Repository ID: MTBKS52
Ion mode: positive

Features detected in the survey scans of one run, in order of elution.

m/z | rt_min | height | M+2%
523.359 | 12.17 | 1.1e2 | -
305.274 | 12.17 | 2.5e1 | -
113.021 | 12.18 | 2.4e1 | -
371.284 | 12.19 | 1.1e2 | -
327.259 | 12.19 | 6.6e1 | -
128.954 | 12.20 | 3.0e1 | -
253.057 | 12.20 | 1.8e1 | -
126.974 | 12.20 | 1.6e1 | -
486.156 | 12.20 | 1.2e1 | -
241.887 | 12.21 | 2.1e1 | -
480.319 | 12.23 | 3.4e1 | -
488.347 | 12.23 | 2.5e1 | -
117.968 | 12.23 | 1.6e1 | -
499.353 | 12.25 | 2.1e1 | -
563.170 | 12.25 | 1.3e1 | -
341.353 | 12.25 | 5.1e0 | -
427.297 | 12.25 | 4.1e0 | -
950.650 | 12.27 | 4.1e0 | -
110.520 | 12.28 | 6.1e0 | -
143.968 | 12.29 | 4.3e1 | -
140.959 | 12.29 | 2.5e1 | -
163.995 | 12.29 | 9.1e0 | -
533.392 | 12.29 | 6.1e0 | -
137.969 | 12.30 | 1.5e1 | -
108.958 | 12.30 | 9.1e0 | -
128.958 | 12.30 | 2.9e1 | -
481.316 | 12.30 | 1.2e1 | -
157.004 | 12.30 | 1.1e1 | -
184.998 | 12.31 | 4.8e1 | -
124.966 | 12.31 | 1.3e1 | -
130.971 | 12.32 | 1.8e1 | -
101.506 | 12.32 | 1.0e1 | -
112.966 | 12.32 | 9.1e0 | -
523.364 | 12.33 | 1.0e2 | -
126.970 | 12.33 | 1.3e1 | -
139.994 | 12.34 | 7.7e1 | -
434.240 | 12.34 | 9.1e0 | -
113.966 | 12.35 | 5.5e1 | -
110.020 | 12.36 | 5.1e1 | -
158.971 | 12.37 | 7.4e1 | -
100.958 | 12.37 | 5.8e0 | -
141.966 | 12.39 | 8.4e1 | -
100.509 | 12.40 | 5.6e1 | -
126.973 | 12.40 | 1.7e1 | -
605.421 | 12.40 | 1.2e1 | -
110.519 | 12.40 | 7.1e0 | -
182.975 | 12.41 | 7.0e1 | -
141.970 | 12.41 | 9.3e1 | -
124.953 | 12.41 | 9.3e0 | -
101.071 | 12.42 | 1.9e1 | -
169.977 | 12.42 | 1.3e1 | -
151.956 | 12.42 | 7.1e0 | -
579.305 | 12.43 | 7.7e1 | -
112.518 | 12.43 | 2.9e1 | -
101.970 | 12.43 | 5.3e0 | -
299.887 | 12.43 | 3.0e0 | -
156.990 | 12.44 | 1.7e1 | -
102.030 | 12.44 | 1.0e1 | -
184.990 | 12.46 | 6.8e1 | -
143.966 | 12.46 | 5.3e1 | -
340.367 | 12.46 | 3.5e1 | -
101.511 | 12.46 | 1.2e1 | -
545.350 | 12.46 | 7.1e0 | -
163.109 | 12.46 | 4.1e0 | -
139.021 | 12.46 | 8.1e0 | -
601.486 | 12.46 | 7.1e0 | -
256.924 | 12.48 | 9.1e0 | -
176.977 | 12.48 | 4.1e0 | -
165.984 | 12.49 | 3.3e1 | -
101.075 | 12.49 | 1.7e1 | -
357.283 | 12.49 | 6.1e0 | -
153.007 | 12.49 | 5.1e0 | -
184.993 | 12.50 | 6.0e1 | -
101.015 | 12.50 | 1.2e1 | -
111.522 | 12.52 | 4.5e1 | -
186.985 | 12.52 | 3.9e1 | -
597.302 | 12.52 | 2.3e1 | -
101.005 | 12.52 | 5.1e0 | -
241.894 | 12.52 | 2.6e1 | -
905.454 | 12.52 | 6.1e0 | -
113.013 | 12.53 | 2.7e1 | -
108.021 | 12.53 | 8.1e0 | -
282.927 | 12.53 | 5.1e0 | -
653.198 | 12.53 | 5.1e0 | -
100.014 | 12.54 | 1.7e1 | -
101.507 | 12.54 | 9.1e0 | -
102.081 | 12.54 | 5.1e0 | -
523.366 | 12.55 | 7.7e1 | -
158.970 | 12.55 | 5.7e1 | -
130.973 | 12.55 | 2.3e1 | -
207.029 | 12.55 | 3.0e0 | -
110.022 | 12.56 | 4.4e1 | -
139.041 | 12.56 | 4.1e0 | -
243.223 | 12.56 | 3.0e0 | -
517.386 | 12.57 | 4.6e1 | -
115.962 | 12.57 | 3.3e1 | -
113.018 | 12.58 | 2.8e1 | -
561.396 | 12.60 | 2.4e1 | -
512.416 | 12.61 | 5.5e1 | -
223.997 | 12.61 | 3.5e1 | -
114.076 | 12.61 | 9.1e0 | -
143.967 | 12.62 | 5.0e1 | -
101.069 | 12.62 | 2.0e1 | -
141.967 | 12.63 | 7.6e1 | -
143.963 | 12.63 | 4.6e1 | -
547.391 | 12.63 | 3.0e0 | -
158.966 | 12.65 | 5.4e1 | -
223.992 | 12.65 | 3.9e1 | -
142.991 | 12.65 | 2.3e1 | -
517.387 | 12.66 | 5.4e1 | -
140.996 | 12.66 | 4.1e1 | -
154.979 | 12.66 | 4.1e1 | -
115.972 | 12.66 | 3.5e1 | -
149.026 | 12.67 | 2.3e1 | -
186.984 | 12.68 | 4.2e1 | -
147.959 | 12.68 | 6.1e0 | -
385.287 | 12.68 | 3.4e1 | -
112.523 | 12.68 | 2.4e1 | -
108.967 | 12.68 | 1.6e1 | -
512.414 | 12.69 | 4.8e1 | -
474.358 | 12.70 | 3.2e1 | -
185.994 | 12.70 | 7.1e0 | -
139.993 | 12.71 | 8.6e1 | -
101.511 | 12.72 | 1.1e1 | -
101.005 | 12.72 | 6.1e0 | -
182.971 | 12.73 | 7.4e1 | -
100.015 | 12.73 | 1.6e1 | -
110.521 | 12.73 | 9.1e0 | -
429.331 | 12.74 | 1.2e2 | -
623.371 | 12.74 | 7.1e0 | -
473.348 | 12.74 | 9.2e1 | -
126.970 | 12.74 | 1.5e1 | -
522.336 | 12.74 | 1.4e1 | -
128.953 | 12.75 | 2.4e1 | -
110.940 | 12.75 | 4.6e0 | -
111.522 | 12.76 | 5.5e1 | -
110.020 | 12.76 | 4.5e1 | -
114.022 | 12.77 | 1.3e1 | -
622.363 | 12.78 | 1.4e1 | -
380.324 | 12.78 | 8.8e0 | -
471.267 | 12.78 | 7.1e0 | -
589.410 | 12.78 | 7.1e0 | -
100.511 | 12.79 | 7.2e1 | -
386.298 | 12.79 | 1.6e1 | -
101.506 | 12.79 | 1.5e1 | -
337.271 | 12.79 | 1.2e1 | -
530.272 | 12.79 | 9.1e0 | -
145.958 | 12.79 | 2.3e1 | -
117.962 | 12.79 | 1.3e1 | -
114.082 | 12.79 | 1.1e1 | -
102.034 | 12.79 | 8.4e0 | -
439.219 | 12.79 | 6.1e0 | -
385.303 | 12.80 | 6.4e1 | -
154.976 | 12.80 | 4.7e1 | -
137.967 | 12.80 | 3.4e1 | -
363.316 | 12.80 | 3.0e1 | -
468.395 | 12.81 | 3.5e1 | -
110.973 | 12.81 | 8.3e0 | -
139.991 | 12.82 | 9.7e1 | -
115.969 | 12.82 | 3.1e1 | -
469.381 | 12.83 | 9.1e0 | -
141.964 | 12.84 | 6.7e1 | -
178.994 | 12.84 | 2.3e1 | -
364.316 | 12.84 | 1.3e1 | -
243.889 | 12.85 | 2.7e1 | -
108.964 | 12.85 | 1.3e1 | -
113.019 | 12.85 | 3.4e1 | -
100.016 | 12.86 | 1.9e1 | -
108.020 | 12.86 | 1.4e1 | -
114.016 | 12.86 | 1.0e1 | -
114.964 | 12.86 | 9.7e0 | -
158.971 | 12.88 | 4.7e1 | -
223.989 | 12.88 | 4.4e1 | -
113.965 | 12.90 | 4.2e1 | -
112.518 | 12.90 | 3.0e1 | -
182.973 | 12.90 | 7.6e1 | -
430.319 | 12.90 | 3.3e1 | -
142.994 | 12.90 | 2.2e1 | -
115.963 | 12.91 | 3.6e1 | -
646.637 | 12.91 | 4.5e0 | -
117.962 | 12.92 | 1.5e1 | -
712.485 | 12.92 | 9.9e0 | -
108.029 | 12.92 | 7.1e0 | -
239.901 | 12.92 | 7.1e0 | -
228.232 | 12.92 | 6.1e0 | -
111.524 | 12.93 | 5.0e1 | -
186.976 | 12.93 | 3.7e1 | -
243.895 | 12.94 | 2.3e1 | -
546.339 | 12.94 | 2.2e1 | -
110.516 | 12.95 | 7.1e0 | -
113.516 | 12.95 | 6.1e0 | -
145.966 | 12.96 | 2.1e1 | -
873.503 | 12.96 | 2.5e1 | -
576.587 | 12.96 | 8.1e0 | -
101.013 | 12.97 | 9.1e0 | -
385.295 | 12.98 | 8.9e1 | -
223.990 | 12.98 | 4.3e1 | -
101.068 | 12.98 | 1.8e1 | -
110.516 | 12.98 | 7.1e0 | -
114.979 | 12.98 | 6.1e0 | -
465.226 | 12.99 | 2.5e1 | -
101.510 | 12.99 | 1.3e1 | -
159.978 | 12.99 | 9.8e0 | -
429.329 | 13.00 | 6.2e1 | -
363.323 | 13.00 | 3.0e1 | -
130.963 | 13.00 | 9.1e0 | -
114.081 | 13.00 | 8.4e0 | -
101.016 | 13.01 | 8.1e0 | -
874.524 | 13.02 | 1.9e1 | -
156.999 | 13.02 | 1.8e1 | -
117.961 | 13.02 | 1.4e1 | -
125.966 | 13.02 | 1.3e1 | -
140.954 | 13.03 | 2.0e1 | -
156.993 | 13.03 | 1.9e1 | -
124.965 | 13.03 | 1.0e1 | -
341.274 | 13.04 | 5.6e1 | -
466.731 | 13.04 | 1.2e1 | -
549.426 | 13.05 | 3.6e1 | -
465.227 | 13.05 | 3.4e1 | -
100.011 | 13.06 | 2.1e1 | -
160.981 | 13.06 | 5.1e0 | -
895.510 | 13.07 | 6.0e1 | -
165.991 | 13.07 | 3.2e1 | -
128.954 | 13.07 | 2.3e1 | -
101.508 | 13.07 | 1.2e1 | -
141.969 | 13.08 | 7.7e1 | -
142.992 | 13.08 | 2.1e1 | -
167.986 | 13.08 | 1.7e1 | -
550.426 | 13.08 | 1.4e1 | -
531.408 | 13.09 | 8.5e1 | -
182.970 | 13.09 | 8.0e1 | -
813.486 | 13.09 | 2.2e1 | -
363.337 | 13.09 | 1.4e1 | -
126.976 | 13.10 | 1.6e1 | -
114.072 | 13.10 | 1.0e1 | -
619.438 | 13.12 | 1.3e1 | -
112.968 | 13.12 | 1.1e1 | -
926.421 | 13.12 | 8.1e0 | -
153.973 | 13.14 | 1.4e1 | -
100.960 | 13.14 | 1.3e1 | -
341.276 | 13.15 | 4.8e1 | -
113.019 | 13.15 | 3.7e1 | -
473.342 | 13.15 | 1.7e1 | -
137.971 | 13.16 | 3.1e1 | -
471.243 | 13.18 | 2.4e1 | -
526.433 | 13.19 | 3.2e1 | -
419.285 | 13.19 | 1.9e1 | -
101.966 | 13.19 | 7.3e0 | -
100.016 | 13.21 | 1.7e1 | -
100.961 | 13.21 | 9.1e0 | -
139.992 | 13.22 | 9.9e1 | -
604.212 | 13.22 | 2.7e1 | -
100.013 | 13.22 | 2.1e1 | -
145.952 | 13.22 | 2.1e1 | -
101.508 | 13.23 | 1.1e1 | -
491.265 | 13.23 | 4.9e1 | -
101.069 | 13.23 | 2.6e1 | -
108.022 | 13.23 | 1.1e1 | -
158.973 | 13.25 | 4.1e1 | -
117.961 | 13.25 | 1.7e1 | -
102.093 | 13.25 | 5.1e0 | -
182.969 | 13.27 | 7.8e1 | -
145.966 | 13.27 | 2.9e1 | -
113.969 | 13.28 | 3.8e1 | -
179.003 | 13.29 | 1.2e1 | -
102.034 | 13.29 | 6.1e0 | -
110.020 | 13.29 | 4.3e1 | -
533.258 | 13.29 | 7.3e0 | -
524.501 | 13.29 | 6.2e0 | -
186.988 | 13.30 | 4.1e1 | -
137.968 | 13.31 | 2.4e1 | -
636.663 | 13.31 | 6.1e0 | -
140.997 | 13.32 | 4.5e1 | -
142.997 | 13.32 | 2.4e1 | -
108.964 | 13.32 | 1.5e1 | -
563.261 | 13.32 | 1.3e1 | -
125.971 | 13.34 | 2.2e1 | -
438.396 | 13.34 | 1.0e1 | -
126.969 | 13.34 | 7.8e0 | -
487.367 | 13.34 | 4.5e1 | -
101.009 | 13.34 | 1.2e1 | -
158.966 | 13.35 | 3.4e1 | -
482.405 | 13.36 | 2.2e1 | -
114.017 | 13.36 | 7.1e0 | -
491.277 | 13.37 | 5.8e1 | -
140.999 | 13.39 | 4.9e1 | -
115.966 | 13.39 | 2.8e1 | -
101.072 | 13.39 | 2.7e1 | -
112.522 | 13.40 | 3.3e1 | -
475.137 | 13.40 | 1.4e1 | -
101.011 | 13.40 | 1.3e1 | -
112.966 | 13.40 | 7.7e0 | -
110.021 | 13.41 | 3.5e1 | -
335.260 | 13.41 | 1.9e1 | -
126.973 | 13.41 | 1.0e1 | -
184.993 | 13.42 | 7.8e1 | -
113.021 | 13.42 | 3.9e1 | -
493.176 | 13.42 | 1.8e1 | -
509.297 | 13.43 | 8.9e1 | -
142.987 | 13.43 | 2.2e1 | -
167.985 | 13.44 | 1.2e1 | -
520.489 | 13.44 | 4.1e0 | -
143.967 | 13.45 | 7.4e1 | -
487.365 | 13.45 | 4.8e1 | -
139.017 | 13.45 | 1.1e1 | -
223.996 | 13.47 | 6.0e1 | -
263.244 | 13.47 | 5.0e1 | -
140.953 | 13.47 | 1.8e1 | -
100.509 | 13.48 | 6.9e1 | -
435.250 | 13.48 | 5.9e1 | -
112.518 | 13.48 | 3.8e1 | -
510.306 | 13.48 | 2.1e1 | -
155.974 | 13.48 | 7.3e0 | -
338.288 | 13.49 | 1.2e2 | -
563.212 | 13.49 | 1.5e1 | -
101.071 | 13.50 | 2.4e1 | -
100.010 | 13.50 | 1.9e1 | -
943.516 | 13.50 | 1.3e1 | -
145.960 | 13.50 | 2.8e1 | -
137.968 | 13.50 | 2.6e1 | -
737.520 | 13.50 | 1.1e1 | -
113.966 | 13.51 | 3.0e1 | -
531.437 | 13.51 | 1.4e1 | -
126.973 | 13.51 | 1.4e1 | -
125.967 | 13.52 | 1.5e1 | -
111.977 | 13.52 | 1.0e1 | -
154.973 | 13.53 | 4.6e1 | -
101.008 | 13.53 | 8.7e0 | -
186.978 | 13.54 | 4.4e1 | -
241.892 | 13.54 | 2.4e1 | -
564.546 | 13.54 | 1.7e1 | -
417.251 | 13.55 | 1.2e2 | -
128.959 | 13.55 | 1.6e1 | -
492.163 | 13.55 | 1.3e1 | -
101.511 | 13.55 | 1.2e1 | -
108.016 | 13.55 | 8.8e0 | -
443.345 | 13.56 | 5.2e1 | -
142.995 | 13.56 | 1.8e1 | -
465.181 | 13.56 | 1.1e1 | -
100.013 | 13.56 | 1.8e1 | -
173.021 | 13.58 | 8.0e0 | -
138.982 | 13.59 | 1.9e1 | -
125.985 | 13.59 | 1.7e1 | -
702.538 | 13.59 | 6.9e0 | -
143.966 | 13.60 | 7.2e1 | -
263.240 | 13.60 | 4.6e1 | -
139.993 | 13.61 | 1.1e2 | -
154.975 | 13.61 | 5.1e1 | -
115.969 | 13.61 | 3.9e1 | -
113.514 | 13.61 | 4.2e0 | -
462.443 | 13.63 | 8.0e0 | -
108.031 | 13.63 | 5.1e0 | -
284.920 | 13.64 | 1.5e1 | -
256.913 | 13.64 | 1.4e1 | -
534.291 | 13.64 | 9.1e0 | -
418.238 | 13.65 | 2.1e1 | -
605.463 | 13.65 | 1.1e1 | -
645.524 | 13.65 | 9.1e0 | -
700.665 | 13.66 | 4.1e0 | -
110.025 | 13.67 | 4.3e1 | -
101.072 | 13.67 | 2.2e1 | -
155.975 | 13.67 | 1.3e1 | -
869.511 | 13.67 | 1.2e1 | -
111.969 | 13.67 | 7.7e0 | -
108.953 | 13.67 | 4.3e0 | -
112.952 | 13.67 | 8.1e0 | -
184.993 | 13.68 | 7.7e1 | -
893.506 | 13.68 | 2.0e1 | -
336.330 | 13.69 | 9.4e1 | -
140.996 | 13.69 | 6.2e1 | -
223.986 | 13.70 | 4.2e1 | -
113.017 | 13.70 | 3.4e1 | -
333.148 | 13.70 | 3.0e1 | -
115.964 | 13.70 | 2.4e1 | -
100.007 | 13.70 | 1.4e1 | -
607.557 | 13.70 | 4.1e0 | -
125.965 | 13.71 | 1.9e1 | -
108.025 | 13.71 | 1.1e1 | -
245.228 | 13.71 | 9.1e0 | -
417.249 | 13.72 | 6.5e1 | -
110.019 | 13.72 | 4.2e1 | -
117.964 | 13.72 | 1.5e1 | -
594.581 | 13.72 | 1.1e1 | -
195.997 | 13.72 | 1.5e1 | -
186.985 | 13.73 | 4.7e1 | -
277.222 | 13.73 | 4.3e1 | -
101.013 | 13.74 | 1.4e1 | -
102.508 | 13.75 | 6.5e0 | -
336.335 | 13.76 | 1.1e2 | -
140.997 | 13.76 | 5.2e1 | -
113.968 | 13.76 | 2.8e1 | -
146.980 | 13.76 | 8.6e0 | -
182.970 | 13.77 | 9.6e1 | -
165.993 | 13.77 | 4.1e1 | -
140.952 | 13.77 | 2.2e1 | -
540.503 | 13.77 | 1.4e1 | -
179.011 | 13.77 | 1.3e1 | -
674.646 | 13.77 | 9.1e0 | -
113.512 | 13.77 | 5.1e0 | -
111.522 | 13.78 | 6.7e1 | -
